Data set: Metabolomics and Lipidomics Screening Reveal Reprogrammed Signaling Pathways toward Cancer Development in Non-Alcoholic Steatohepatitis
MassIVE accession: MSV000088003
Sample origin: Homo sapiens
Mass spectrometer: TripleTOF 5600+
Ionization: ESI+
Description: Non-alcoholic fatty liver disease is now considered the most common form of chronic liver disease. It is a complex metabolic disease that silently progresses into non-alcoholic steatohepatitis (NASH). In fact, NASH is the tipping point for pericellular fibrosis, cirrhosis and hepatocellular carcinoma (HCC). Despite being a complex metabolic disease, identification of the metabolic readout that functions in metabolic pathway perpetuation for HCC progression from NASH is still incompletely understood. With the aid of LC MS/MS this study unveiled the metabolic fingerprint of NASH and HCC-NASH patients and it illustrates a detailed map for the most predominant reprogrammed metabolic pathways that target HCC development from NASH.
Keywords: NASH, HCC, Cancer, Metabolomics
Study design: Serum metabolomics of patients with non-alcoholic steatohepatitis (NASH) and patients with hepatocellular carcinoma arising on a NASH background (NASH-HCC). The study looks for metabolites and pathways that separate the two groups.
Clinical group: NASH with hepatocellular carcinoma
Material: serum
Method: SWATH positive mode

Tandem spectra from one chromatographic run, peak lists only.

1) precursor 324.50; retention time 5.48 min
137.060:16 151.063:12 152.066:15 160.076:17 197.931:16 267.168:22 297.159:12 301.141:22 305.106:24 305.154:24 306.106:14 307.050:26 310.212:21 317.119:19 319.139:100 320.144:29 321.066:37 322.133:15

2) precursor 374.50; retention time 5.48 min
73.046:11 129.055:10 149.023:29 166.051:8 266.999:52 268.002:18 269.000:10 270.001:11 281.053:15 353.124:11 353.921:8 355.070:100 356.071:31 357.071:23 365.141:19 367.143:14 371.102:37 372.107:14

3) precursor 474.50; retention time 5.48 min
73.046:35 112.894:17 147.064:46 149.047:17 207.031:36 221.084:42 281.049:22 324.983:19 341.018:100 342.015:30 343.014:22 369.120:29 429.086:55 430.085:18 431.080:12 445.117:65 446.112:41 447.116:24

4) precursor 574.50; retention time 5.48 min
221.088:69 222.079:57 283.070:54 289.119:54 291.077:55 296.112:89 369.108:100 370.118:46 371.101:62 551.213:56 552.211:94 552.294:47 553.270:56 556.274:47 557.094:57 567.609:38 570.750:38 571.263:48

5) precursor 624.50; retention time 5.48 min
112.896:7 221.085:21 223.089:10 267.003:8 281.053:15 282.056:10 355.073:88 356.070:28 357.070:24 371.107:7 400.990:8 489.067:8 583.758:7 610.187:100 611.189:55 612.190:35 613.191:12 614.182:10

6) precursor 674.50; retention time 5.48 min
221.085:11 224.074:8 301.943:9 341.023:19 343.012:8 355.074:18 356.063:11 428.840:19 429.096:17 430.088:19 431.109:16 455.808:12 455.846:13 583.737:42 644.796:100 645.787:9 666.325:12 666.762:9

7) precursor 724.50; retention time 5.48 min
112.890:42 114.890:28 188.855:26 219.029:28 221.092:31 520.860:32 603.810:34 666.776:36 688.750:37 691.293:49 695.998:74 702.286:37 704.406:37 704.710:25 716.198:75 718.585:38 718.956:100 722.129:50

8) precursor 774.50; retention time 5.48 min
112.893:33 114.892:21 221.075:38 281.053:52 282.057:28 341.010:21 357.049:16 415.052:34 417.040:17 429.084:75 521.111:19 751.935:23 758.226:81 759.223:100 760.238:89 764.408:31 765.290:31 766.314:31

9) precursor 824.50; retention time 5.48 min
527.089:3 560.908:5 602.911:13 603.912:3 626.782:3 639.760:3 652.969:6 653.975:4 656.792:6 730.824:5 803.878:68 804.885:20 805.880:7 811.342:4 821.888:100 822.179:3 822.739:4 822.881:32

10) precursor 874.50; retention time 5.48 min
112.895:4 114.892:3 670.466:3 820.886:3 821.910:9 822.887:5 843.826:5 843.903:8 844.924:3 854.413:4 859.850:100 860.633:4 860.840:15 860.900:4 861.846:14

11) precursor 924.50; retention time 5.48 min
843.865:77 859.842:100 861.839:40 895.930:46 901.838:59 905.753:44 906.074:31 907.286:46 908.231:49 912.405:41 917.806:41 917.902:60 918.063:31 918.821:47 919.424:26 919.808:54 921.755:31 922.018:65

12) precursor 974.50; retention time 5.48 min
821.880:29 822.900:14 843.865:31 844.868:34 859.841:100 860.851:36 954.798:18 955.114:18 959.820:15 960.922:15 963.292:18 967.083:15 968.457:35 968.807:17 969.117:12 969.460:23 970.094:12 972.647:12

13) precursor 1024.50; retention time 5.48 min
112.899:4 242.001:21 821.906:45 843.890:100 844.867:34 859.812:52 917.804:27 1001.792:50 1002.291:25 1005.436:68 1010.803:12 1011.419:6 1019.826:19 1020.290:25

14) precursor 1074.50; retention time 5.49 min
112.895:15 836.289:23 843.878:23 859.860:100 860.894:62 866.842:23 935.768:24 982.754:19 1019.948:13 1051.828:13 1053.697:13 1054.353:19 1054.492:58 1057.519:19 1061.396:39 1061.661:13 1068.584:13 1071.494:13

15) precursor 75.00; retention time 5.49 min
51.024:3 53.002:12 53.039:7 53.999:5 55.053:5 56.050:3 58.068:4 59.050:100 60.047:15 61.033:23 65.040:6 69.044:16 69.065:3 70.064:3 71.051:2 71.073:2 72.044:3 72.082:7

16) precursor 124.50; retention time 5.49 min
55.055:21 58.066:61 59.049:56 59.072:21 65.039:36 67.053:18 70.065:17 72.081:20 73.065:37 77.039:24 91.055:31 103.055:22 107.081:18 118.088:100 119.087:19 120.082:34 121.086:17 122.098:22

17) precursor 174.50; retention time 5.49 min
65.039:7 72.081:9 77.039:7 103.055:16 104.053:6 120.081:64 121.084:9 133.032:7 135.044:11 138.057:7 148.040:100 149.037:20 153.067:11 159.114:13 160.076:11 162.113:7 166.051:68 167.056:16

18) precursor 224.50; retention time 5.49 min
91.054:29 118.064:23 119.048:37 123.044:46 132.042:19 136.074:91 146.059:27 147.042:32 149.022:63 159.065:27 163.038:24 165.054:73 192.066:22 205.159:100 211.109:45 219.174:35 220.182:33 222.111:35

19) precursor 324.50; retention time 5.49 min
137.060:17 151.073:20 160.079:23 197.926:15 210.058:16 220.098:14 297.161:13 301.141:13 305.087:16 305.149:34 307.052:24 310.180:14 313.102:22 319.140:100 320.145:18 321.063:29 321.122:32 321.157:22

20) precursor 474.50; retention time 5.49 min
73.047:12 147.063:24 207.032:16 221.086:31 223.075:12 281.050:19 296.100:15 341.020:100 342.020:31 343.022:22 369.124:23 429.091:60 430.086:25 431.084:15 445.117:75 446.121:41 447.118:23 462.151:19

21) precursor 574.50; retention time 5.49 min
221.091:35 222.093:27 223.087:30 281.062:24 301.153:28 370.126:27 371.127:49 551.223:100 552.242:38 556.280:29 557.360:36 560.111:19 560.265:33 562.205:24 563.254:26 563.365:19 564.290:19 572.397:19

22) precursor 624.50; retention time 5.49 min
221.082:18 266.997:6 269.022:5 281.053:10 355.068:64 356.071:17 357.070:8 369.126:6 400.988:6 610.187:100 611.181:56 611.549:7 612.181:29 613.185:15 614.192:8 615.179:5 615.470:7 621.233:6

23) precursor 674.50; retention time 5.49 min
112.894:21 221.085:17 241.998:24 301.930:20 341.019:32 342.017:16 356.070:16 428.838:27 429.083:56 430.090:43 455.814:32 583.746:57 616.831:18 644.786:100 645.796:19 653.133:19 659.888:22 661.314:19

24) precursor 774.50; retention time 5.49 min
241.998:45 281.046:14 377.330:15 429.088:28 505.114:21 525.055:17 691.241:20 748.724:16 755.089:21 755.209:16 757.633:16 758.227:100 759.244:79 760.229:87 761.230:66 768.348:26 769.574:16 770.977:16

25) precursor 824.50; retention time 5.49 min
466.058:3 526.077:4 542.894:3 560.904:3 602.916:12 603.923:5 639.764:3 652.976:7 656.795:5 730.823:7 731.849:4 779.885:4 803.883:85 804.876:17 821.142:3 821.895:100 822.137:4 822.908:18

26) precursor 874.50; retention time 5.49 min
112.899:3 114.895:2 842.660:2 843.156:3 843.876:8 854.413:5 855.499:2 857.888:2 857.962:2 859.850:100 860.462:2 860.857:16 861.855:12 862.382:3 862.866:8 863.328:3

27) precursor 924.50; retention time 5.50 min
429.080:15 843.873:34 844.868:32 859.826:61 860.837:20 901.432:44 902.833:18 903.819:26 905.421:22 905.736:63 906.089:29 906.272:33 907.275:44 912.737:17 917.812:100 918.790:29 919.083:15 919.801:41

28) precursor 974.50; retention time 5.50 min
112.895:22 803.875:36 821.888:100 843.846:47 859.834:65 860.798:12 872.422:12 955.098:34 955.781:12 962.100:22 963.796:12 964.472:12 966.692:24 967.404:22 968.471:25 968.792:12 969.106:33 972.929:12

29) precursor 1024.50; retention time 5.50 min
657.250:22 795.987:24 821.883:34 843.857:100 843.921:31 859.857:63 874.693:25 901.840:51 917.823:32 933.756:26 1000.664:27 1001.402:31 1002.590:54 1012.191:20 1012.746:20 1015.514:27 1020.909:20 1021.039:27

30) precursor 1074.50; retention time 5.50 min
112.897:28 626.482:25 843.889:77 848.676:29 859.856:100 861.859:29 1046.823:16 1051.383:24 1053.440:16 1058.047:33 1059.307:33 1059.454:16 1060.760:33 1063.933:49 1065.465:16 1065.650:16 1065.954:33 1069.198:25

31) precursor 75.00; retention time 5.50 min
53.002:9 53.038:6 55.018:3 55.054:6 58.064:3 59.050:100 60.047:12 61.034:10 65.038:4 69.045:27 70.064:14 71.049:2 72.082:5 72.941:3 73.064:2 73.080:2

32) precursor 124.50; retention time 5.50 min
53.038:16 55.054:22 58.065:52 59.049:78 65.038:40 70.064:26 72.081:23 73.065:37 77.038:80 79.054:48 91.052:58 93.056:34 103.053:59 118.087:83 120.079:100 121.027:18 121.084:31 122.096:15

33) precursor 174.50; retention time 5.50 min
65.039:4 72.080:5 77.039:9 91.055:5 93.070:4 103.055:21 104.056:6 107.050:4 120.081:100 121.084:14 135.043:7 148.040:47 149.037:10 159.113:10 160.076:9 166.051:30 166.082:7 167.052:7

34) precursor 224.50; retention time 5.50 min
91.055:57 118.066:37 119.049:53 123.045:42 132.044:43 135.119:27 136.077:96 146.061:53 147.045:45 149.024:100 159.064:40 165.056:86 177.107:41 192.069:41 203.059:30 205.159:100 211.109:74 220.186:47

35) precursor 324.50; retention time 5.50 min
120.081:14 137.058:15 160.074:17 166.084:31 197.926:15 213.121:13 267.172:12 297.155:14 305.138:45 307.060:32 308.131:22 310.185:15 312.221:15 317.118:20 319.138:100 320.139:15 321.063:20 321.125:29

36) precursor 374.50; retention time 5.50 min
73.046:18 149.023:45 210.048:14 226.021:15 241.996:14 266.999:59 267.998:19 268.988:13 281.053:17 351.097:19 355.070:100 356.070:46 357.066:28 363.139:15 365.135:20 367.148:13 371.099:57 372.100:21

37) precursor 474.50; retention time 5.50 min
147.066:23 207.033:16 221.085:30 295.104:15 341.016:70 342.019:27 343.016:15 369.118:21 370.127:13 429.085:51 430.082:26 431.086:17 445.121:100 446.116:44 447.112:28 448.128:14 459.176:18 462.153:14

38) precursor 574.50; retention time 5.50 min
112.894:37 210.051:100 223.087:54 226.021:56 241.998:29 323.150:28 355.067:49 371.108:44 533.520:33 551.095:33 551.204:44 553.199:47 556.785:34 558.349:41 559.274:34 563.229:58 566.300:41 571.237:34

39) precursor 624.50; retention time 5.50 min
221.082:18 241.998:10 266.998:15 281.051:16 283.050:7 355.072:80 356.074:30 357.069:18 401.969:8 606.789:8 610.185:100 611.188:67 612.185:40 613.191:21 614.174:13 615.188:13 617.260:7 620.248:12

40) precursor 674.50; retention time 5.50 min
241.999:17 305.068:16 341.015:36 342.011:21 355.067:25 356.061:17 428.825:19 429.082:45 430.084:31 431.088:36 455.817:14 583.739:21 644.788:100 645.782:50 651.247:16 660.387:24 661.797:17 666.779:23

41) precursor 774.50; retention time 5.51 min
114.892:42 241.999:78 243.004:25 281.051:28 503.105:29 753.441:23 758.225:96 759.207:88 759.245:35 760.217:100 761.175:29 762.235:29 762.376:41 764.373:41 764.878:35 765.772:53 769.849:23 771.353:23

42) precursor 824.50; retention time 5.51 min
242.000:3 528.892:2 602.907:6 639.749:4 652.978:5 656.795:2 779.869:4 803.880:54 804.877:11 806.887:4 810.661:5 811.173:4 815.381:3 820.906:4 821.149:3 821.420:3 821.892:100 822.885:25

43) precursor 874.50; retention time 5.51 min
242.002:5 843.877:7 846.399:2 848.640:3 853.977:3 859.846:100 860.856:21 861.853:11 862.839:9 868.249:2 872.861:4

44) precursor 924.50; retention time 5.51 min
112.894:33 241.997:47 722.863:34 843.861:89 844.854:42 859.845:100 902.771:51 905.080:43 905.420:54 912.856:38 914.400:27 915.801:41 917.801:51 919.420:32 919.768:38 922.043:87 922.420:27 922.978:49

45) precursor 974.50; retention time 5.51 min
242.001:50 754.933:23 803.877:88 821.893:100 822.901:48 843.886:71 859.874:80 860.862:66 944.442:23 954.215:29 955.140:44 955.245:23 957.944:23 963.859:46 964.117:23 969.131:29 971.718:23 972.242:29

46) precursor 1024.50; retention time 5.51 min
210.051:19 241.993:42 821.913:22 843.870:100 844.892:28 859.824:31 917.802:23 935.739:23 987.374:24 1001.786:30 1006.140:36 1009.399:24 1011.467:24 1011.797:24 1015.772:30 1021.681:18 1022.421:18 1022.485:18

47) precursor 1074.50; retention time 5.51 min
112.896:26 114.895:47 226.029:24 241.999:56 757.560:33 844.878:70 859.833:100 861.885:70 880.312:24 1051.704:26 1054.317:26 1057.286:39 1057.428:26 1058.298:52 1059.477:26 1060.949:65 1062.665:39 1068.188:39

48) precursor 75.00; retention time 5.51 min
53.002:13 53.038:6 55.055:8 57.053:2 58.032:2 59.050:100 60.050:14 61.033:18 65.038:4 67.054:4 69.045:14 70.067:9 72.043:2 72.082:6 73.004:3

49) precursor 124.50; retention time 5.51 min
51.023:20 53.039:11 55.054:15 58.065:16 59.049:27 65.039:16 72.082:9 77.039:67 79.054:10 91.055:36 93.065:16 103.054:73 104.058:13 118.064:9 118.085:39 119.079:14 120.081:100 121.083:14

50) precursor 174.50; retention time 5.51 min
77.039:8 79.054:5 91.055:6 93.069:5 103.054:25 104.056:4 107.049:3 120.080:100 121.083:15 131.049:5 135.044:3 148.040:23 149.042:7 159.111:4 160.076:4 166.050:15 166.085:8 167.054:3

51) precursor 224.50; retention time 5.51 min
91.056:37 118.065:34 119.050:49 120.080:42 123.044:36 135.118:25 136.076:76 146.059:65 147.043:37 149.022:73 159.064:30 165.053:58 177.054:35 192.066:38 205.158:100 210.051:29 211.107:55 220.183:36

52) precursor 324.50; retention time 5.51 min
120.081:59 121.087:13 160.076:21 166.086:100 167.091:14 173.043:12 226.025:20 305.149:26 307.046:11 307.141:11 309.211:14 310.134:12 311.129:13 313.090:17 313.242:11 319.138:45 320.138:15 321.123:23

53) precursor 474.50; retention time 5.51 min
147.066:20 207.034:17 221.084:23 226.023:29 281.053:20 295.105:14 341.020:77 342.021:25 343.016:21 369.121:27 429.085:77 430.093:26 431.096:20 445.123:100 446.125:40 447.121:37 455.161:14 462.151:25

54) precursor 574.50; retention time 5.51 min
166.087:35 210.048:48 221.086:43 223.076:50 226.022:58 369.134:36 391.096:42 397.106:100 407.067:58 534.187:47 539.257:42 556.309:34 559.267:34 562.277:42 563.219:45 564.167:39 567.184:43 570.215:40

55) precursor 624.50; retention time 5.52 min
221.082:16 226.023:11 242.000:12 267.001:7 281.050:10 295.102:6 355.068:55 356.074:15 357.069:8 415.049:5 471.019:5 609.761:5 610.179:100 611.188:47 612.180:29 613.197:24 614.428:5 615.178:6

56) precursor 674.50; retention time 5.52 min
221.082:39 223.078:32 226.024:53 241.998:70 341.014:39 355.070:32 428.825:27 429.088:44 430.093:32 431.087:30 474.031:25 489.057:27 583.735:40 644.786:100 663.251:23 664.931:25 665.361:30 666.773:37

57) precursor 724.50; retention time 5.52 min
112.897:35 204.041:30 226.026:87 241.999:100 243.005:36 269.036:29 407.139:33 419.968:36 427.105:27 471.051:29 489.039:29 688.449:40 697.035:70 701.557:35 702.273:41 705.133:47 714.179:41 717.975:83

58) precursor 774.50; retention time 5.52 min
204.039:16 226.021:30 241.995:51 242.996:11 281.056:24 371.101:14 397.092:14 439.055:11 503.095:31 552.545:13 754.376:15 758.049:52 758.202:100 759.215:68 759.264:15 760.226:43 761.187:15 761.210:25

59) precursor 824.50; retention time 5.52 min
241.996:4 466.035:4 575.910:5 591.945:4 602.907:13 603.914:5 639.758:4 652.969:4 656.782:4 730.823:8 743.853:3 801.924:3 803.873:69 804.884:18 820.880:4 821.404:3 821.883:100 822.890:24

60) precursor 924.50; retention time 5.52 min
241.995:42 843.863:59 859.851:95 901.797:54 902.864:46 903.825:61 905.072:64 905.404:100 906.250:72 908.133:46 910.441:51 910.774:46 917.781:88 917.902:46 918.803:65 919.090:57 919.375:62 922.009:44
